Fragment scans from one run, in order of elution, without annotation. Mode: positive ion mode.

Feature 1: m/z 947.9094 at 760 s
947.9076(100.0)
647.6419(83.8)
929.8987(13.1)
381.3821(6.0)
383.4002(5.6)
645.6272(2.2)
364.3545(2.0)
366.3726(1.9)

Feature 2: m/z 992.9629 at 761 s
947.9093(100.0)
647.6376(57.8)
929.8964(10.5)
381.3731(3.8)
383.3980(3.3)
948.9075(3.3)

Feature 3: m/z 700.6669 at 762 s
665.5922(100.0)
384.3258(41.9)
401.3515(35.6)
683.6156(20.0)
683.5919(15.0)
386.3377(8.9)
700.6686(5.8)
400.3645(5.5)
355.2949(5.3)
641.6078(4.3)
664.6059(3.7)
105.0693(3.6)
385.3367(3.5)
403.3645(3.3)
358.3071(2.3)

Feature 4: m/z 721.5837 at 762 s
721.5864(100.0)
668.5981(17.7)
386.3315(13.9)
686.6042(13.3)
403.3582(11.2)
668.6333(10.3)
704.6066(10.1)
384.3269(9.9)
704.6349(7.7)
402.3550(7.6)
668.5826(7.5)
385.3331(7.1)
666.5891(6.5)
404.3563(2.9)
385.3175(2.8)
667.5831(2.8)
357.3129(2.7)
132.0896(2.5)
387.3589(2.1)
355.3040(2.0)
668.5612(1.9)
642.6199(1.8)

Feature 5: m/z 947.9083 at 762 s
947.9038(100.0)
647.6420(80.5)
929.8969(11.8)
383.3972(6.0)
381.3827(5.2)
929.8571(2.7)
645.6299(1.9)
364.3554(1.8)

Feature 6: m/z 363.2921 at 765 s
186.1277(100.0)
146.0964(17.8)
176.1448(12.3)
170.0978(11.2)
171.0998(10.9)
144.0806(7.7)
218.1134(6.7)
131.0714(6.6)
188.1425(5.4)
333.2306(3.5)
134.0937(3.3)
143.0776(3.1)
106.0696(3.0)
118.0651(2.8)
173.0777(2.5)
346.1617(2.4)
80.0535(2.3)
120.0808(2.1)

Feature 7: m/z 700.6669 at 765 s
665.5939(100.0)
384.3241(44.5)
401.3510(41.0)
683.6057(38.7)
700.6677(9.3)
386.3401(9.1)
664.6044(7.4)
400.3613(5.7)
417.3788(5.1)
403.3621(4.1)
641.5789(4.1)
358.3115(3.4)
105.0699(3.0)
131.0859(3.0)
682.6121(2.4)

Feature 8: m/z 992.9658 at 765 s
947.9114(100.0)
647.6436(88.4)
929.8961(20.1)
383.4004(13.3)
381.3809(9.9)
366.3750(3.3)
929.9454(2.3)

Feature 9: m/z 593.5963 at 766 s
310.3096(100.0)
593.5914(87.8)
309.3260(40.4)
327.3354(35.0)
575.5871(9.1)
338.3434(8.9)
282.2797(7.0)
395.1759(6.9)
299.2989(4.8)
310.3388(3.0)
396.1922(2.7)
390.3759(2.0)
387.2760(2.0)
60.0841(2.0)

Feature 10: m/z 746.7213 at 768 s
665.5953(100.0)
701.6174(49.7)
384.3253(36.5)
401.3522(30.7)
683.6026(21.3)
669.6206(4.0)
355.2999(3.8)
666.6026(2.8)

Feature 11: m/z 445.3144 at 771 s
445.3098(100.0)
341.0075(3.1)
73.0308(2.6)
400.2100(2.5)
399.2291(1.7)
134.0927(1.5)
361.3359(1.2)
183.0976(1.1)
45.0417(1.0)
133.0842(1.0)
221.1367(0.9)
74.0340(0.9)
403.3623(0.8)
178.1173(0.8)
100.1209(0.8)
360.1810(0.8)
353.2346(0.8)
134.0857(0.7)
73.0462(0.7)
89.0607(0.7)
81.0686(0.6)

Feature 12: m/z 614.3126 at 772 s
80.0514(100.0)
227.1956(50.1)
579.5339(45.0)
332.3012(34.1)
356.0699(30.9)
357.0784(29.8)
359.0620(27.7)
222.0790(24.4)
597.4529(22.8)
535.4163(18.9)
313.2711(18.6)
357.0592(17.7)
221.0849(17.4)
270.9972(15.4)
269.9912(15.4)
147.0666(14.2)
195.0374(13.9)
73.0479(13.0)
335.1188(12.8)
89.0600(12.7)
283.0459(11.8)
268.9988(11.5)

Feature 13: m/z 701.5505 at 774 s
665.5951(100.0)
384.3253(51.6)
401.3517(38.6)
683.6054(20.9)
355.2993(6.9)
367.2982(3.2)
131.0859(2.7)
105.0703(2.5)
666.5974(2.0)

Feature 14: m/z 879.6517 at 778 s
195.0345(100.0)
685.5988(17.0)
116.9675(16.3)
685.6313(14.9)
667.6158(14.7)
386.3305(14.4)
809.4765(6.9)
876.8439(2.4)
217.1047(2.4)
737.3306(2.2)

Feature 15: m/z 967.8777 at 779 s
665.5967(100.0)
967.8757(85.7)
401.3528(31.2)
384.3250(24.0)
949.8668(17.1)
683.6026(13.5)
667.6116(9.8)

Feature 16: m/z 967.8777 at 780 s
665.5937(100.0)
967.8730(85.9)
401.3521(28.1)
384.3252(23.0)
949.8632(19.3)
683.6037(11.1)
667.6155(6.0)
386.3401(2.4)

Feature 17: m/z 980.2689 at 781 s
980.2724(100.0)
503.0992(47.8)
355.0697(35.9)
415.0274(30.8)
281.0536(22.5)
429.0819(12.8)
266.9916(11.0)
341.0205(10.3)
905.8328(10.1)
963.8479(7.0)
221.0880(5.0)
281.0628(3.8)
429.0958(3.5)
207.0285(3.2)
723.5984(3.0)

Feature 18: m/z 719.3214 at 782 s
666.5980(100.0)
702.6211(47.7)
684.6065(22.9)
385.3281(22.6)
384.3233(19.7)
402.3546(18.6)
401.3516(14.4)
719.3154(7.0)
665.5967(6.0)
701.6149(3.2)
356.3033(2.9)

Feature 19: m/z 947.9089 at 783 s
947.9040(100.0)
645.6263(67.1)
929.8907(11.6)
663.6389(10.9)
647.6431(10.8)
381.3848(7.5)
364.3563(2.3)
929.9495(1.6)

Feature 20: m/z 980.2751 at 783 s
980.2773(100.0)
355.0703(20.2)
281.0521(18.4)
429.0875(17.3)
503.1029(16.6)
341.0190(11.1)
221.0854(8.4)
645.6356(6.2)
415.0405(4.5)
963.2465(4.0)
295.1039(2.7)
207.0336(2.2)
147.0637(2.1)
369.1218(1.8)
267.0010(1.5)
963.8759(1.1)
73.0486(0.9)
326.9612(0.9)
647.6370(0.9)
947.9128(0.7)
359.0289(0.5)
324.9780(0.5)

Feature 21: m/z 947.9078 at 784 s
947.9068(100.0)
645.6232(75.4)
663.6335(13.6)
929.8965(13.2)
381.3808(10.3)
647.6472(4.9)
364.3521(3.7)

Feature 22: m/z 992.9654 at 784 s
947.9075(100.0)
645.6281(54.6)
929.9042(12.0)
663.6394(7.8)
381.3807(4.7)
647.6377(3.4)
992.9647(3.1)

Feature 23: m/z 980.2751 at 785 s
980.2746(100.0)
429.0887(23.5)
281.0516(19.1)
503.1057(18.7)
355.0690(16.3)
341.0166(11.2)
221.0848(8.8)
415.0377(4.5)
207.0316(3.4)
295.1020(3.0)
963.2524(2.6)
147.0664(2.5)
266.9980(1.9)
369.1191(1.3)
489.0494(1.0)
326.9683(0.9)
400.9864(0.8)
73.0491(0.7)
359.0262(0.5)

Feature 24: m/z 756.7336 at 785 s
697.6631(100.0)
756.7284(80.6)
414.3769(42.3)
386.3374(37.8)
403.3745(20.1)
431.4035(18.8)
683.6309(7.1)
639.5682(5.9)
665.6312(5.0)
657.5948(4.9)
647.6361(4.9)
698.6526(4.1)
667.6077(4.0)
105.0701(4.0)
384.3381(3.8)
639.5859(3.4)
738.6658(3.1)
693.6198(3.0)
383.3931(3.0)
358.3073(2.9)
401.3666(2.3)

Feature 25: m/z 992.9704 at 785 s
947.9050(100.0)
645.6276(42.5)
663.6358(13.6)
929.9093(9.2)
381.3802(4.9)
647.6323(4.3)
929.8644(3.1)
948.8990(2.5)

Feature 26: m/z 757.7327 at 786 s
698.6544(100.0)
414.3784(70.6)
697.6664(48.6)
386.3350(42.0)
387.3412(36.2)
386.3502(26.1)
429.0821(25.2)
341.0131(22.7)
281.0511(17.1)
432.4032(12.8)
431.4001(12.7)
503.0963(9.2)
221.0885(9.1)
100.1145(6.1)
698.6758(5.4)
640.5793(5.2)
403.3553(4.1)
105.0746(3.1)

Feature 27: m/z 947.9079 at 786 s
947.9042(100.0)
645.6278(63.2)
929.9026(14.8)
663.6413(12.5)
381.3835(9.3)
647.6354(4.7)
364.3580(3.2)
100.1123(1.4)

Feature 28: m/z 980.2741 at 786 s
980.2732(100.0)
429.0908(26.1)
281.0509(20.3)
503.1083(20.3)
355.0716(19.2)
341.0206(11.6)
645.6198(8.9)
221.0835(6.6)
415.0387(4.6)
963.2430(4.1)
207.0345(3.9)
295.1045(3.3)
381.3804(2.5)
147.0657(2.4)
504.1264(2.3)
326.9727(2.1)
267.0010(1.9)
963.9143(1.9)
369.1155(1.9)
400.9892(1.2)
489.0462(1.2)
725.1747(0.9)

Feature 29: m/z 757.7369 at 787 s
757.7272(100.0)
698.6590(93.3)
281.0531(42.2)
387.3471(29.2)
386.3427(28.3)
341.0137(24.4)
415.3685(23.3)
503.1047(21.5)
414.3724(20.6)
697.6528(19.4)
355.0686(16.6)
429.0865(16.1)
432.4023(15.6)
640.5815(15.0)
404.3709(14.9)
415.0332(13.9)
431.3960(12.0)
147.0649(8.5)
221.0841(7.8)
403.3631(6.7)
105.0718(5.5)
695.6263(5.5)

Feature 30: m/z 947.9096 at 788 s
947.9070(100.0)
645.6252(74.2)
929.8982(14.1)
663.6334(13.9)
381.3831(11.8)
647.6400(7.6)
364.3534(2.4)

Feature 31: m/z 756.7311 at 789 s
697.6613(100.0)
756.7346(75.2)
386.3439(37.8)
414.3694(33.5)
403.3669(15.6)
431.4041(13.2)
665.6576(11.9)
647.6393(10.9)
639.5948(7.8)
358.3142(6.7)
575.2536(6.6)
384.3265(6.0)
682.6486(5.5)
639.5635(5.3)
683.6863(5.2)
679.6342(5.2)
375.3453(5.1)
657.5972(4.8)
414.4030(4.7)
667.6124(4.5)
74.0974(3.8)
665.5859(3.4)

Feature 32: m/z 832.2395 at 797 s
832.2437(100.0)
355.0708(64.0)
281.0510(31.9)
341.0173(15.4)
221.0881(13.5)
267.0000(11.8)
429.0853(10.4)
503.0993(9.8)
147.0652(8.5)
638.4276(8.3)
415.0482(7.1)
295.1048(6.8)
400.9860(6.1)
665.6092(5.6)
415.0280(5.3)
503.1245(4.9)
638.3990(4.4)
207.0298(4.4)
486.2121(3.9)
815.2251(3.7)
395.1639(3.5)
620.6031(3.3)

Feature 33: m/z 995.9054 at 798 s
995.9066(100.0)
695.6400(98.7)
977.9026(16.6)
414.3747(15.1)
431.3945(14.0)
401.3482(11.2)
384.3265(11.2)
646.6209(5.4)
977.8638(4.9)
667.5916(4.0)
977.9418(2.6)

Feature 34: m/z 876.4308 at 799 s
682.6545(100.0)
876.4312(78.2)
646.6245(60.4)
664.6305(49.3)
577.5323(37.7)
646.6578(26.3)
723.5859(18.5)
645.6358(18.5)
663.6376(11.8)
195.0360(11.8)
603.5228(11.3)
382.3772(10.5)
681.6373(10.0)
681.6647(10.0)
603.5375(9.4)
646.5784(8.8)
163.0766(7.8)
269.1149(7.5)
813.4918(6.5)
723.6160(6.2)
645.6035(5.8)
353.1338(5.8)

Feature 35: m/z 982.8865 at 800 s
665.5934(100.0)
982.9008(61.4)
965.8919(48.1)
965.8524(34.5)
401.3499(28.7)
947.8233(16.2)
667.6284(15.1)
429.0908(13.3)
681.6378(12.2)
663.5695(12.0)
966.8550(10.9)
384.3320(10.9)
281.0497(9.8)
664.5689(9.0)
664.5965(9.0)
431.0771(8.5)
683.5919(7.6)
683.6153(7.6)
283.0460(7.4)
384.3102(6.9)
681.5728(6.9)
355.2928(6.6)

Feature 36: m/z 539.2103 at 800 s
539.2107(100.0)
283.0499(29.9)
284.0536(25.3)
282.0536(24.0)
506.1008(18.3)
418.0378(17.4)
417.0439(17.0)
522.1263(10.6)
147.0660(9.9)
148.0658(7.9)
222.0860(7.2)
149.0628(5.9)
281.0604(5.3)
326.9573(4.7)
267.0189(4.5)
224.0636(4.4)
73.0480(4.1)
343.0142(3.8)
195.0364(3.6)
281.0431(3.4)
506.1411(3.3)
504.1043(3.3)

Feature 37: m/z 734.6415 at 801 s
681.5949(100.0)
717.6224(90.5)
699.6050(29.5)
703.6234(28.6)
685.6165(22.8)
384.3330(22.5)
734.6357(21.7)
667.5906(20.7)
417.3454(17.1)
663.6010(15.2)
717.3226(14.0)
400.3141(13.9)
355.3003(13.1)
667.6201(12.6)
373.1871(12.1)
401.3484(11.2)
663.5730(9.0)
717.3499(8.4)
402.3568(8.4)
399.3412(5.6)
665.6176(5.4)
545.4454(4.9)

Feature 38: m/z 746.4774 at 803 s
665.5963(100.0)
701.6160(52.5)
384.3255(37.0)
401.3527(32.4)
683.6053(21.9)
669.6202(4.0)
355.2987(3.7)

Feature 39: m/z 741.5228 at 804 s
646.6267(100.0)
682.6491(80.2)
664.6384(29.5)
382.3843(16.3)
381.3832(13.8)
494.4911(13.0)
512.4972(9.1)
681.6495(8.0)
645.6166(7.0)
552.5080(6.2)
365.3606(4.7)
364.3572(3.7)
668.6516(3.5)
663.6215(2.7)
645.6464(2.6)
100.1112(2.1)

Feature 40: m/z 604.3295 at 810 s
263.1635(100.0)
177.1263(72.5)
207.1006(65.2)
475.2356(28.4)
531.2869(18.6)
87.0456(12.7)
163.0749(9.9)
604.3243(8.9)
121.0648(7.4)
219.1414(7.2)
587.4150(6.5)
214.2540(2.6)
161.0933(2.4)
425.2478(2.2)
257.1088(2.2)
158.1557(2.0)

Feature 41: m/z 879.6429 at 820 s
195.0357(100.0)
879.6480(76.1)
667.6101(27.2)
685.6213(19.2)
116.9702(14.1)
577.5065(7.6)
606.5483(7.3)
386.3414(6.6)
723.5895(4.3)
401.3536(4.0)
384.3336(3.9)
685.6512(3.1)
384.3129(2.3)
134.9777(2.3)

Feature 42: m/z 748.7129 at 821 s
667.5995(100.0)
703.6262(48.9)
385.3293(19.8)
685.6099(19.0)
402.3546(18.6)
386.3321(16.5)
403.3557(10.8)
384.3250(10.1)
666.5958(9.8)
401.3540(7.9)
702.6188(5.7)
669.6198(4.2)
665.5974(3.7)
684.6302(2.1)
355.3018(2.1)
731.6660(2.1)

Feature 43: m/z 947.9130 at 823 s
947.9042(100.0)
647.6423(36.5)
645.6219(33.7)
929.8943(10.8)
723.5971(7.7)
364.3549(6.2)
381.3797(5.6)
383.3932(5.6)
663.6348(4.8)
929.8627(1.9)
100.1129(1.7)
395.1916(1.4)
929.9633(1.3)
724.6363(1.1)
663.6696(1.1)
647.6929(1.1)
646.6455(1.1)
645.6869(1.1)
929.8320(0.8)
929.9282(0.8)
707.6107(0.7)

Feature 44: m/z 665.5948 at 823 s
647.6421(100.0)
383.3979(23.6)
381.3835(22.7)
384.3253(6.6)
100.1127(5.5)
364.3568(5.1)
366.3717(5.0)
401.3513(3.7)

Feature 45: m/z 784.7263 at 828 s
667.6104(100.0)
784.7282(55.3)
685.6223(44.0)
386.3379(21.6)
401.3523(18.4)
384.3283(17.4)
403.3664(15.6)
724.5958(11.0)
100.1139(8.3)
395.1824(7.6)
724.6252(6.7)
649.6506(6.7)
726.5984(5.8)
724.6694(5.8)
102.1292(4.6)
122.0960(4.1)
557.2485(3.4)
355.3164(3.1)
663.6394(3.1)
524.5024(3.0)

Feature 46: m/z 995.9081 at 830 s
995.9075(100.0)
665.5904(96.8)
401.3547(26.1)
384.3262(22.2)
977.9079(18.9)
695.6389(11.1)
977.8632(7.5)
683.6125(4.4)
414.3780(4.3)
683.6449(3.3)
695.6857(2.2)
684.6135(2.2)
683.5827(2.2)

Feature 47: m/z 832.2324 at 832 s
832.2363(100.0)
355.0685(72.9)
281.0490(31.3)
341.0202(28.9)
221.0840(22.1)
415.0428(15.0)
503.1024(14.3)
429.0821(12.6)
267.0013(11.5)
665.6030(9.9)
620.6059(5.6)
706.6472(5.1)
326.9697(4.6)
295.1058(4.4)
73.0482(4.1)
395.1825(3.8)
620.6216(3.2)
147.0652(3.1)
195.0350(2.7)
429.1023(2.6)
384.3223(2.5)
148.1123(2.3)

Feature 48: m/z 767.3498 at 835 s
767.3425(100.0)
395.1727(44.5)
751.6149(4.0)
578.5319(3.1)
666.6699(3.0)
751.5970(2.4)
578.5229(2.1)
578.5094(1.7)
707.5961(1.5)
578.4850(1.4)

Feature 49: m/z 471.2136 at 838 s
471.2191(100.0)
335.1251(76.3)
80.0490(25.5)
413.1949(16.3)
413.2577(14.9)
81.0584(10.5)
413.2218(8.9)
413.1773(5.9)
117.0922(4.7)
237.0780(4.5)
45.0369(3.9)
59.0507(3.4)
89.0617(2.8)
245.0459(2.3)

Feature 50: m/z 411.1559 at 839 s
353.1384(100.0)
217.1047(27.3)
217.0187(27.2)
89.0604(17.5)
80.0525(16.6)
195.0413(6.5)

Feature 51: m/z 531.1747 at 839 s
531.1818(100.0)
395.1828(38.9)
395.2014(8.5)
471.2826(7.4)
463.1950(3.7)

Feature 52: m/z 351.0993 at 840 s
351.0955(100.0)
314.9323(21.9)

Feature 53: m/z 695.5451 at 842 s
615.5610(100.0)

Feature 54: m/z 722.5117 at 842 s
722.5062(100.0)
705.4592(26.1)
533.4604(17.8)
133.0866(9.7)
177.1124(5.6)
403.3493(2.8)
100.1109(2.8)
89.0630(2.6)

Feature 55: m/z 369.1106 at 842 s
301.1415(100.0)
327.0745(34.7)
145.0666(34.7)
198.1860(13.5)

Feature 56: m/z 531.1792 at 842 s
531.1779(100.0)
395.1822(14.2)
395.1654(6.1)
360.3376(3.9)

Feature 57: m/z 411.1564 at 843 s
411.1530(100.0)
217.0172(8.5)
353.1425(7.6)
394.3268(7.0)
133.0831(2.0)
89.0648(1.6)
121.0676(1.3)
80.9514(0.5)

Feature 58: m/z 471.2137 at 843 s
471.2164(100.0)
80.0512(34.7)
335.1280(26.5)
178.1166(13.0)
81.0493(6.6)
81.0563(2.2)

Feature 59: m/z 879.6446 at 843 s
739.5647(100.0)
879.6502(21.7)
195.0369(11.2)

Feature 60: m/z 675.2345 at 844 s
675.2358(100.0)
640.5885(39.4)
359.3119(11.1)
658.6075(10.9)
358.3097(8.9)
376.3390(6.0)
401.3537(5.0)
385.3328(4.8)
384.3304(3.8)
658.5813(3.2)
375.3343(2.8)
402.3590(2.4)
639.5762(2.3)
657.5956(2.1)
105.0694(1.9)
133.0815(1.3)
658.6379(1.1)
658.5467(0.9)
395.1815(0.8)
356.3002(0.8)

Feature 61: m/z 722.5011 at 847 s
722.4977(100.0)
533.4578(85.9)
705.6407(83.6)
649.6497(36.5)
705.4866(35.4)
133.0862(33.0)
667.5834(29.6)
89.0596(25.2)
381.3939(22.3)
669.5928(22.2)
705.4584(20.3)
704.4129(20.2)
411.1606(15.5)
404.3668(15.3)
687.5947(15.0)
385.3308(15.0)
669.6134(14.8)
642.4481(14.5)
411.1277(11.6)
402.3485(11.5)
395.1740(11.4)
383.4021(11.2)

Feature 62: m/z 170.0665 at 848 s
68.9838(100.0)
86.9938(28.4)
110.0089(17.3)
66.0210(10.6)
84.9609(3.3)
129.0392(2.4)
96.9901(2.2)

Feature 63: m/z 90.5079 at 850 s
57.9372(100.0)
83.9389(14.5)
56.9681(7.9)
41.0302(6.7)
49.9910(6.3)
83.9991(6.1)
84.9467(5.8)
73.9313(4.3)
40.0229(3.4)
42.0377(2.4)

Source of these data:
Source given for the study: unidentified soil organisms
Acquired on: TripleTOF 5600
Run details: method: positive mode, TripleTOF 5600; material: soil
Title: Nitrogen deposition soil samples
MassIVE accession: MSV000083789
